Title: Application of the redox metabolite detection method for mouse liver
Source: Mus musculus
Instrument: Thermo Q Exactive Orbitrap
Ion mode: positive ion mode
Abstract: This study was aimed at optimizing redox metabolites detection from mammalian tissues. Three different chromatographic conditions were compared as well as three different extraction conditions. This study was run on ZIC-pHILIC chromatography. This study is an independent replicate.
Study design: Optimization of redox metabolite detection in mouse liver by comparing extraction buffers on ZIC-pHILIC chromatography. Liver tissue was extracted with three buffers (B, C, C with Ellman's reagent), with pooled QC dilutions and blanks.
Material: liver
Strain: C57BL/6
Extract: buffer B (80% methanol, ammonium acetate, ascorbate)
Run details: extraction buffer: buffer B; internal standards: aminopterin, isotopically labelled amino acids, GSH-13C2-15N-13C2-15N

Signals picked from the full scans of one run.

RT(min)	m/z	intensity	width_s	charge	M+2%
0.17	74.096	8.7e7	12	-	-
0.42	74.096	5.9e7	17	-	-
0.67	74.096	4.3e7	15	-	-
0.79	74.096	3.9e7	12	1	-
1.02	74.096	3.2e7	14	-	-
1.17	130.159	3.7e6	80	-	-
1.27	74.096	2.5e7	12	-	-
1.45	74.097	2.1e7	9	-	-
1.60	102.128	6.2e5	21	-	-
1.62	74.096	2.2e7	32	-	-
1.75	836.542	1.3e6	7	1	-
1.75	385.273	1.2e6	7	1	-
1.75	339.289	8.3e5	7	1	-
1.75	884.542	7.8e5	6	1	-
1.75	577.518	7.5e5	7	1	-
1.75	337.273	5.2e5	7	1	-
1.75	912.573	4.1e5	4	-	-
1.75	84.283	4.0e5	6	-	-
1.75	575.503	4.0e5	7	1	-
1.75	86.949	3.1e5	15	-	-
1.75	866.588	3.1e5	6	-	-
1.75	625.518	3.0e5	7	1	-
1.77	627.533	1.5e6	7	1	-
1.77	904.589	1.5e6	7	1	20
1.77	812.544	1.2e6	9	1	-
1.77	808.512	7.5e5	7	1	-
1.77	838.557	7.1e5	15	1	27
1.77	599.503	6.7e5	9	1	-
1.77	876.558	6.3e5	7	1	-
1.77	887.563	6.3e5	7	1	27
1.77	784.511	5.4e5	7	1	-
1.77	930.424	4.3e5	6	1	-
1.77	902.393	3.6e5	7	1	-
1.77	902.574	3.6e5	6	1	-
1.80	764.520	5.5e6	12	1	-
1.80	740.522	2.2e6	13	1	24
1.80	790.532	1.2e6	9	1	-
1.80	792.550	1.0e6	13	1	-
1.80	762.506	5.5e5	10	1	-
1.80	531.407	3.7e5	10	-	-
1.82	832.584	8.9e6	13	1	-
1.82	834.599	7.8e6	16	1	21
1.82	804.552	4.6e6	15	1	-
1.82	830.568	3.2e6	13	1	-
1.82	89.617	2.3e6	4	-	-
1.82	768.552	1.6e6	16	1	-
1.82	89.728	1.1e6	15	-	-
1.82	716.521	7.6e5	15	1	24
1.82	854.568	7.4e5	13	1	-
1.82	738.506	7.3e5	13	1	-
1.82	796.582	7.1e5	19	1	-
1.82	814.557	5.3e5	13	1	-
1.82	820.583	5.0e5	16	1	-
1.82	610.183	5.0e5	10	1	39
1.82	828.552	4.7e5	15	1	-
1.82	536.165	4.3e5	16	-	-
1.82	794.566	4.2e5	15	1	-
1.82	89.842	4.1e5	16	-	-
1.82	755.541	3.4e5	13	-	-
1.82	89.840	3.0e5	16	-	-
1.85	806.568	7.7e7	15	1	28
1.85	782.568	6.7e7	16	1	-
1.85	784.582	2.6e7	16	1	-
1.85	810.599	1.4e7	22	1	24
1.85	780.552	9.9e6	13	1	-
1.85	84.284	3.3e6	10	-	-
1.85	89.618	2.4e6	15	-	-
1.85	86.952	2.1e6	16	-	-
1.85	86.950	1.8e6	15	-	-
1.85	89.730	1.1e6	15	-	-
1.85	87.063	9.8e5	16	-	-
1.85	772.583	8.8e5	16	-	-
1.85	87.062	8.4e5	15	-	-
1.85	778.536	7.6e5	13	1	-
1.85	770.566	7.5e5	15	1	-
1.85	794.604	4.9e5	13	-	-
1.85	772.547	4.3e5	10	-	-
1.85	87.399	4.2e5	13	-	-
1.85	84.620	3.4e5	6	-	-
1.85	87.398	3.1e5	30	-	-
1.85	759.499	3.0e5	16	-	-
1.87	89.617	2.1e6	15	-	-
1.87	84.061	3.9e5	15	-	-
1.87	90.066	3.7e5	19	-	-
1.90	756.552	1.3e7	15	1	-
1.90	184.073	9.6e5	30	-	-
1.90	754.537	7.6e5	15	-	-
1.90	806.647	4.2e5	15	1	-
1.90	870.547	4.1e5	13	1	-
1.90	706.538	3.7e5	13	-	-
1.90	125.000	3.0e5	27	-	-
1.92	758.568	1.1e8	18	1	-
1.92	760.581	3.9e7	22	1	11
1.92	786.599	1.7e7	22	1	14
1.92	732.553	7.6e6	18	1	-
1.92	84.285	3.9e6	16	-	-
1.92	734.568	3.2e6	27	1	13
1.92	84.396	1.6e6	18	-	-
1.92	730.537	1.5e6	18	1	-
1.92	421.317	1.5e6	10	1	-
1.92	376.259	1.4e6	12	1	-
1.92	84.395	1.4e6	9	-	-
1.92	84.509	9.2e5	25	-	-
1.92	744.554	8.7e5	15	1	-
1.92	746.568	6.6e5	18	1	-
1.92	87.176	6.1e5	16	-	-
1.92	846.547	5.4e5	10	1	-
1.92	790.560	5.0e5	9	1	-
1.92	87.400	4.8e5	16	-	-
1.92	773.587	4.6e5	16	1	-
1.92	84.620	4.5e5	18	-	-
1.92	84.507	3.8e5	19	-	-
1.92	84.059	3.3e5	15	-	-
1.92	237.196	3.2e5	112	-	-
1.95	393.285	3.8e6	12	1	2
1.95	703.574	2.8e6	27	1	13
1.95	449.348	2.8e6	12	1	4
1.95	788.542	3.4e5	18	1	-
1.97	84.283	2.9e6	18	-	-
1.97	583.323	4.7e5	13	1	-
2.00	361.273	4.4e5	15	-	-
2.02	454.388	1.0e6	16	-	-
2.02	601.334	3.4e5	15	1	-
2.02	452.373	3.2e5	18	-	-
2.05	568.339	2.6e6	15	1	9
2.05	546.356	9.8e5	16	1	-
2.05	526.293	9.8e5	13	1	-
2.05	552.402	4.6e5	16	1	-
2.05	550.387	3.8e5	13	1	-
2.05	621.303	3.5e5	15	1	-
2.07	482.324	1.8e6	18	1	-
2.07	502.292	9.4e5	15	1	-
2.07	538.387	3.2e5	13	1	-
2.10	524.371	2.3e7	16	1	5
2.10	522.355	9.7e6	15	1	-
2.10	544.339	4.0e6	13	1	-
2.10	480.308	1.2e6	15	1	-
2.10	428.373	1.1e6	18	1	-
2.10	510.355	7.6e5	16	1	-
2.10	478.292	4.0e5	13	1	-
2.10	455.392	3.4e5	15	-	-
2.10	424.342	3.4e5	13	-	-
2.10	542.323	3.3e5	13	-	-
2.10	228.195	3.1e5	19	-	-
2.10	517.330	3.0e5	13	-	-
2.12	496.339	6.2e7	16	1	4
2.12	74.096	1.7e7	4	-	-
2.12	520.339	1.1e7	15	1	-
2.12	454.292	3.1e6	13	1	-
2.12	125.015	2.6e6	4	-	-
2.12	426.357	2.0e6	16	1	-
2.12	400.341	1.5e6	15	1	-
2.12	89.618	8.7e5	15	-	-
2.12	464.282	5.5e5	10	1	-
2.12	500.304	4.4e5	10	-	-
2.12	398.326	4.1e5	13	-	-
2.12	113.060	3.6e5	9	-	-
2.12	482.294	3.5e5	12	-	-
2.12	236.084	3.4e5	9	-	-
2.15	494.324	1.7e6	15	1	-
2.15	813.681	3.3e5	40	1	-
2.17	251.121	3.3e5	15	-	-
2.17	382.295	3.0e5	15	-	-
2.20	238.099	2.7e8	13	1	33
2.20	74.096	1.5e7	18	-	-
2.20	235.090	2.5e6	13	1	5
2.20	414.131	1.2e6	10	1	42
2.20	518.322	9.8e5	18	1	-
2.20	252.078	8.1e5	16	-	-
2.20	514.283	5.2e5	12	1	-
2.20	597.363	3.2e5	9	-	-
2.20	482.360	3.1e5	13	-	-
2.22	239.097	9.4e5	13	-	-
2.22	531.310	7.7e5	13	1	-
2.25	220.088	1.1e6	13	1	36
2.25	114.091	1.0e6	150	-	-
2.25	226.180	3.7e5	12	-	-
2.25	115.054	3.6e5	10	-	-
2.27	125.015	1.1e7	15	1	31
2.27	163.031	5.6e5	15	-	-
2.27	225.081	5.5e5	13	-	-
2.27	166.042	5.3e5	15	-	-
2.27	238.116	5.0e5	13	-	-
2.27	165.010	3.6e5	12	-	-
2.29	224.083	1.4e8	12	1	33
2.29	207.057	2.5e7	13	1	30
2.29	179.062	5.5e6	13	1	32
2.29	533.325	3.3e6	12	1	-
2.29	400.115	2.5e6	9	1	28
2.29	222.068	1.4e6	12	1	44
2.29	480.278	1.1e6	15	1	-
2.29	206.073	7.9e5	12	-	-
2.29	498.288	7.0e5	12	1	-
2.29	226.076	6.4e5	12	-	-
2.29	189.046	4.6e5	15	-	-
2.29	226.071	4.3e5	9	-	-
2.29	226.069	3.5e5	12	-	-
2.29	300.289	3.1e5	21	-	-
2.29	462.267	3.0e5	15	-	-
2.32	516.299	1.1e6	13	1	-
